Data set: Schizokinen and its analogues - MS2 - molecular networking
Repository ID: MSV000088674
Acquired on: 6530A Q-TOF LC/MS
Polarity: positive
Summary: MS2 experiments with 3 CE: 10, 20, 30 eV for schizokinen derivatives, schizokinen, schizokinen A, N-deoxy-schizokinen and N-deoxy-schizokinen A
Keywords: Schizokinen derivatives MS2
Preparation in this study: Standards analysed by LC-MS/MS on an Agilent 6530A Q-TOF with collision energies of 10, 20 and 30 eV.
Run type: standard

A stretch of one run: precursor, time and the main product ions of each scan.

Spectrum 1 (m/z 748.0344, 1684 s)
#m/z, Intensität (%)
225.9279, 16
297.9313, 9
353.9574, 9
460.9972, 24
521.9605, 2
543.9569, 6
563.9324, 10
581.9542, 5
626.5011, 6
635.9554, 12
675.9991, 9
693.9738, 100
694.9719, 14
748.0274, 28

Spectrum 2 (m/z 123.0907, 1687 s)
#m/z, Intensität (%)
122.0601, 32
122.0944, 37
122.4059, 2
123.0538, 100

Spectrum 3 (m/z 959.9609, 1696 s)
#m/z, Intensität (%)
147.0779, 100
180.1702, 13
259.2839, 5
618.6882, 28
948.6815, 6

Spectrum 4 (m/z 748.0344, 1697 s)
#m/z, Intensität (%)
139.9792, 26
155.9780, 29
156.0184, 8
161.0266, 77
161.1355, 3
257.9507, 21
449.9589, 49
561.9548, 9
655.9681, 17
675.9822, 100
694.0107, 58
748.0300, 89

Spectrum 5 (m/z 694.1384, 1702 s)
#m/z, Intensität (%)
133.0805, 25
290.0696, 50
290.1720, 3
335.9832, 34
348.0382, 7
506.0512, 79
600.1003, 56
694.1367, 100

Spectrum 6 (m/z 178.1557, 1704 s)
#m/z, Intensität (%)
59.0682, 36
119.0498, 100
124.9411, 10
178.1573, 51

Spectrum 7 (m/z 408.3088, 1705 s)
#m/z, Intensität (%)
66.9976, 5
81.0180, 100
164.1013, 31
178.1135, 13
206.1493, 34
214.2452, 4

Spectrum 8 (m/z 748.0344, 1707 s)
#m/z, Intensität (%)
117.0545, 21
136.0249, 15
188.9508, 21
290.9250, 9
468.2352, 12
469.9616, 20
561.9756, 55
562.0920, 6
607.9583, 3
655.9595, 40
675.9761, 53
677.3530, 6
693.9824, 100
694.0585, 90

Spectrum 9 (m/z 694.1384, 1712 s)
#m/z, Intensität (%)
77.0385, 52
77.1101, 3
96.9164, 7
134.9086, 3
215.0163, 47
275.2306, 27
506.0608, 98
507.0477, 9
600.1009, 100

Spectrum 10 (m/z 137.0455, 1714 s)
#m/z, Intensität (%)
94.0367, 33
119.0343, 31
137.0443, 100

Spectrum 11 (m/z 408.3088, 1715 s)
#m/z, Intensität (%)
81.0147, 34
89.0577, 100
89.1242, 5
94.0234, 27
250.1622, 11

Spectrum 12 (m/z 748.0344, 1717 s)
#m/z, Intensität (%)
173.9834, 34
318.9245, 72
356.6533, 3
615.9975, 18
675.9583, 3
693.9839, 100
694.1473, 5
748.0311, 57

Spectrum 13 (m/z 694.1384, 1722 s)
#m/z, Intensität (%)
138.0111, 12
370.0289, 8
370.0911, 2
506.0594, 40
506.1728, 7
600.0892, 78
694.1387, 100

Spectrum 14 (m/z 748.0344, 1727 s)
#m/z, Intensität (%)
55.0567, 11
235.9841, 12
260.9525, 3
319.9552, 22
360.3750, 4
419.9770, 12
450.9655, 27
479.9835, 3
543.9495, 14
655.9702, 12
675.9692, 48
693.9901, 100
694.6810, 3

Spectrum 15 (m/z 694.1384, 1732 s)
#m/z, Intensität (%)
381.3073, 32
381.3731, 10
412.0048, 19
430.0267, 13
506.0811, 86
506.2368, 3
600.0957, 59
694.1373, 100

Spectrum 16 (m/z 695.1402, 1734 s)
#m/z, Intensität (%)
199.1432, 39
277.0008, 42
506.0723, 11
507.0475, 69
507.1843, 7
600.0868, 20
601.1060, 100
602.1077, 4

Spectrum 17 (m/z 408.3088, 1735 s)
#m/z, Intensität (%)
81.0172, 24
94.0286, 100
142.8965, 6
178.1064, 18
206.0125, 7
250.1737, 38

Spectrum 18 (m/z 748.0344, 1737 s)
#m/z, Intensität (%)
92.0292, 16
155.9835, 43
156.0687, 4
307.9675, 13
451.9376, 8
615.9982, 12
693.9875, 100
694.1592, 4
698.3589, 5
748.0428, 8

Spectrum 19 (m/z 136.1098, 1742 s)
#m/z, Intensität (%)
94.0401, 2
136.1094, 100

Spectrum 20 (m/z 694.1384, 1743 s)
#m/z, Intensität (%)
412.0107, 3
414.9870, 18
506.0548, 53
506.7509, 3
508.4457, 9
600.0943, 88
683.2205, 3
694.1318, 100

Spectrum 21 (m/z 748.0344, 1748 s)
#m/z, Intensität (%)
86.0940, 30
153.9759, 6
178.9947, 13
317.9294, 13
349.9864, 12
357.9436, 9
429.9429, 9
461.9954, 17
469.8928, 5
469.9664, 7
675.9811, 63
694.0040, 100
696.9105, 3

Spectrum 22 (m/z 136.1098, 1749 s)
#m/z, Intensität (%)
94.0390, 28
121.0880, 39
136.1118, 100

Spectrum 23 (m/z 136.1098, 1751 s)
#m/z, Intensität (%)
107.0704, 17
107.1467, 1
136.1122, 100

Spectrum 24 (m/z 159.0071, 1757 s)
#m/z, Intensität (%)
64.9766, 100
111.6496, 12

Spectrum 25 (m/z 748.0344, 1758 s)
#m/z, Intensität (%)
55.0527, 45
92.0283, 8
122.9922, 28
123.0478, 4
188.1166, 47
215.9695, 56
227.9232, 12
348.9608, 11
349.0149, 7
374.1819, 19
451.9595, 3
472.2388, 3
480.0190, 4
551.3321, 9
561.9502, 5
607.9727, 31
608.1172, 2
675.9842, 33
693.9967, 100

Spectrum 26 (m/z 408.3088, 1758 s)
#m/z, Intensität (%)
81.0174, 86
94.0238, 4
136.0717, 100

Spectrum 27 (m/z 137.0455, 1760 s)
#m/z, Intensität (%)
94.0350, 51
120.0752, 33
137.0425, 100

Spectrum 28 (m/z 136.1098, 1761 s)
#m/z, Intensität (%)
67.0546, 13
121.0964, 2
136.1092, 100

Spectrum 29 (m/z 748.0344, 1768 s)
#m/z, Intensität (%)
243.9335, 6
452.6642, 8
517.2955, 4
543.9623, 20
675.9889, 53
693.9999, 100

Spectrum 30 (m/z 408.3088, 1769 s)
#m/z, Intensität (%)
94.0242, 100
108.0409, 21
123.0572, 30
195.1278, 19
250.1663, 4
266.1678, 21
320.2084, 13

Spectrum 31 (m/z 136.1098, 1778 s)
#m/z, Intensität (%)
67.0259, 14
119.0327, 3
121.0860, 11
136.1097, 100

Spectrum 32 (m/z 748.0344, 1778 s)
#m/z, Intensität (%)
92.0280, 5
299.9197, 9
378.2698, 28
388.9912, 27
543.9452, 4
579.3070, 7
581.9548, 20
675.9665, 15
693.9828, 100
748.0391, 34

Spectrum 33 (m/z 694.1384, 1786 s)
#m/z, Intensität (%)
336.9648, 8
506.0569, 85
600.1014, 100
600.8917, 4
601.0579, 3
694.1312, 34

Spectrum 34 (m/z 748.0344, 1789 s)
#m/z, Intensität (%)
106.9660, 14
319.9341, 30
320.0396, 3
431.9391, 8
476.1660, 22
561.9943, 14
563.9482, 7
581.9666, 24
625.6816, 6
635.9457, 15
655.9752, 19
673.9748, 10
693.9916, 100
748.0240, 24

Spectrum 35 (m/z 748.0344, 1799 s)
#m/z, Intensität (%)
153.9898, 18
196.9805, 16
391.9491, 7
440.0031, 3
451.9555, 10
469.9530, 4
632.3522, 4
655.9630, 10
693.7859, 21
693.9844, 100
694.1940, 2
731.1649, 4
748.0408, 33
